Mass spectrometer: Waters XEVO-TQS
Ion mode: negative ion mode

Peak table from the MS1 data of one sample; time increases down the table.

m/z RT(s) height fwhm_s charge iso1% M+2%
62.211 398 8.1e6 12 - - -
168.454 398 5.7e6 43 - - -
169.351 398 4.1e6 37 - - -
316.883 398 3.5e6 69 - - -
316.435 398 3.3e6 16 - - -
247.281 398 3.0e6 24 - - -
282.947 398 2.5e6 33 - - -
212.831 398 2.2e6 18 - - -
169.222 400 8.1e6 37 - - -
168.390 400 3.0e6 31 - - -
168.902 402 9.5e6 47 - - -
168.838 402 8.9e6 49 - - -
168.518 402 8.5e6 39 - - -
342.110 404 9.3e6 12 - - -
367.273 404 8.9e6 8 - - -
367.401 404 8.7e6 8 - - -
367.017 404 7.9e6 6 - - -
424.513 404 5.4e6 10 - - -
406.970 404 4.2e6 10 - - -
407.162 404 3.5e6 14 - - -
423.809 406 9.0e6 8 - - -
424.001 406 8.8e6 10 - - -
423.937 406 8.0e6 14 - - -
424.449 406 7.9e6 14 - - -
424.321 406 7.9e6 14 - - -
424.193 406 7.7e6 18 - - -
423.745 406 7.1e6 12 - - -
598.848 406 4.5e6 8 - - -
136.115 406 4.4e6 51 - - -
423.681 406 4.1e6 14 - - -
158.592 406 4.1e6 12 - - -
135.539 406 3.7e6 39 - - -
135.859 406 3.5e6 108 - - -
158.720 406 3.4e6 22 - - -
158.977 406 3.3e6 12 - - -
407.290 406 3.1e6 10 - - -
424.129 408 8.9e6 12 - - -
305.358 408 6.1e6 16 - - -
434.949 408 5.7e6 10 - - -
434.885 408 5.1e6 18 - - -
136.051 408 5.0e6 35 - - -
135.987 408 4.2e6 33 - - -
135.603 408 4.2e6 41 - - -
136.179 408 3.9e6 37 - - -
136.243 408 3.6e6 55 - - -
158.912 408 3.6e6 29 - - -
305.422 408 3.3e6 10 - - -
434.757 408 3.2e6 20 - - -
175.626 408 2.9e6 20 - - -
454.861 408 2.8e6 35 - - -
159.105 408 2.8e6 10 - - -
424.385 410 8.8e6 12 - - -
424.065 410 8.0e6 14 - - -
434.821 410 5.1e6 14 - - -
434.501 410 4.2e6 12 - - -
175.690 410 3.7e6 24 - - -
176.202 410 3.6e6 18 - - -
176.074 410 3.3e6 29 - - -
175.562 410 2.9e6 20 - - -
455.245 410 2.9e6 31 - - -
118.824 410 2.8e6 10 - - -
176.267 410 2.7e6 39 - - -
177.099 410 2.6e6 47 - - -
406.842 410 2.3e6 14 - - -
175.434 412 8.4e6 33 - - -
147.322 412 7.4e6 29 - - -
434.629 412 4.8e6 14 - - -
435.077 412 4.8e6 18 - - -
434.437 412 3.9e6 20 - - -
158.656 412 2.7e6 10 - - -
316.563 412 2.2e6 16 - - -
305.294 414 7.6e6 22 - - -
304.333 414 5.2e6 20 - - -
245.808 414 5.1e6 24 - - -
175.754 414 4.1e6 14 - - -
435.013 414 4.1e6 16 - - -
245.872 414 4.0e6 35 - - -
246.128 414 3.7e6 35 - - -
245.680 416 5.6e6 14 - - -
245.936 416 5.2e6 27 - - -
246.000 416 4.0e6 22 - - -
246.064 416 3.9e6 35 - - -
245.552 416 3.7e6 29 - - -
246.192 416 3.6e6 22 - - -
177.035 416 3.6e6 65 - - -
245.488 416 3.3e6 22 - - -
176.587 416 3.1e6 16 - - -
176.331 416 3.1e6 37 - - -
176.010 416 2.8e6 27 - - -
245.424 416 2.6e6 12 - - -
137.011 418 9.2e6 86 - - -
353.059 418 9.1e6 12 - - -
352.803 418 9.1e6 10 - - -
353.379 418 8.9e6 14 - - -
352.931 418 8.2e6 22 - - -
353.315 418 8.1e6 12 - - -
136.307 418 5.0e6 90 - - -
312.593 418 1.8e6 12 - - -
316.947 420 3.4e6 22 - - -
176.971 420 2.9e6 63 - - -
159.297 420 2.5e6 53 - - -
135.474 420 2.5e6 31 - - -
245.744 422 4.6e6 27 - - -
176.523 422 3.5e6 55 - - -
255.093 424 2.4e6 12 - - -
136.627 426 8.8e6 86 - - -
134.258 426 4.8e6 49 - - -
132.273 426 4.6e6 59 - - -
135.282 426 4.0e6 27 - - -
201.817 426 2.4e6 18 - - -
158.336 426 2.0e6 18 - - -
137.075 430 9.5e6 69 - - -
136.563 430 9.5e6 75 - - -
136.947 430 9.2e6 24 - - -
136.755 430 8.5e6 77 - - -
136.435 430 7.7e6 80 - - -
133.233 430 7.0e6 86 - - -
232.809 430 7.0e6 14 - - -
232.745 430 5.4e6 18 - - -
137.204 430 4.9e6 43 - - -
230.953 432 4.7e6 49 - - -
176.715 432 4.1e6 37 - - -
133.297 432 2.7e6 29 - - -
282.819 432 2.5e6 12 - - -
231.081 432 1.9e6 18 - - -
137.268 434 2.2e6 29 - - -
283.139 434 1.9e6 10 - - -
269.052 438 2.3e6 18 - - -
276.992 438 2.2e6 18 - - -
190.867 438 1.9e6 24 - - -
317.075 438 1.8e6 18 - - -
155.262 440 4.3e6 55 - - -
190.739 440 1.9e6 22 - - -
253.364 443 3.3e6 10 - - -
257.526 443 1.8e6 29 - - -
234.731 445 5.4e6 49 - - -
230.632 445 4.5e6 39 - - -
278.849 445 4.3e6 39 - - -
258.038 445 2.5e6 33 - - -
257.782 445 2.3e6 14 - - -
257.334 445 2.2e6 10 - - -
232.553 447 5.7e6 55 - - -
278.913 447 4.0e6 33 - - -
278.721 447 3.8e6 20 - - -
327.256 447 3.0e6 24 - - -
276.608 447 3.0e6 12 - - -
257.910 447 2.8e6 8 - - -
278.657 447 2.8e6 20 - - -
253.492 447 2.4e6 37 - - -
236.459 447 1.9e6 18 - - -
224.229 447 1.8e6 16 - - -
232.745 449 7.6e6 43 - - -
232.617 449 7.4e6 53 - - -
230.504 449 3.5e6 33 - - -
253.684 449 3.1e6 31 - - -
278.785 449 3.0e6 37 - - -
278.465 449 2.3e6 8 - - -
232.874 451 7.1e6 57 - - -
233.002 451 7.0e6 47 - - -
232.425 451 5.9e6 51 - - -
230.440 451 3.2e6 33 - - -
176.779 451 2.9e6 69 - - -
135.923 451 2.7e6 22 - - -
296.585 451 2.6e6 24 - - -
236.780 451 2.6e6 16 - - -
179.853 451 2.1e6 12 - - -
201.945 451 1.8e6 27 - - -
235.115 453 2.9e6 43 - - -
191.059 455 1.7e6 20 - - -
232.361 457 4.8e6 67 - - -
230.824 457 3.6e6 43 - - -
230.312 457 3.2e6 31 - - -
179.789 457 3.1e6 37 - - -
179.725 457 2.9e6 31 - - -
298.186 457 2.6e6 24 - - -
298.058 457 2.4e6 39 - - -
164.676 457 2.0e6 14 - - -
234.474 459 5.3e6 67 - - -
234.410 459 4.8e6 43 - - -
236.651 459 2.7e6 20 - - -
230.376 461 3.7e6 33 - - -
297.738 461 2.8e6 18 - - -
176.459 461 2.6e6 63 - - -
236.716 461 2.6e6 14 - - -
347.873 461 2.4e6 20 - - -
312.849 461 2.3e6 20 - - -
316.371 461 2.2e6 16 - - -
188.113 461 1.8e6 10 - - -
232.489 463 6.2e6 51 - - -
235.051 463 4.0e6 43 - - -
312.785 463 2.8e6 12 - - -
253.940 463 2.7e6 33 - - -
136.499 467 9.1e6 71 - - -
257.334 467 7.9e6 8 - - -
137.139 467 7.4e6 84 - - -
232.681 467 7.1e6 51 - - -
233.066 467 7.0e6 45 - - -
257.526 467 6.1e6 24 - - -
234.666 467 5.8e6 53 - - -
278.977 467 5.4e6 33 - - -
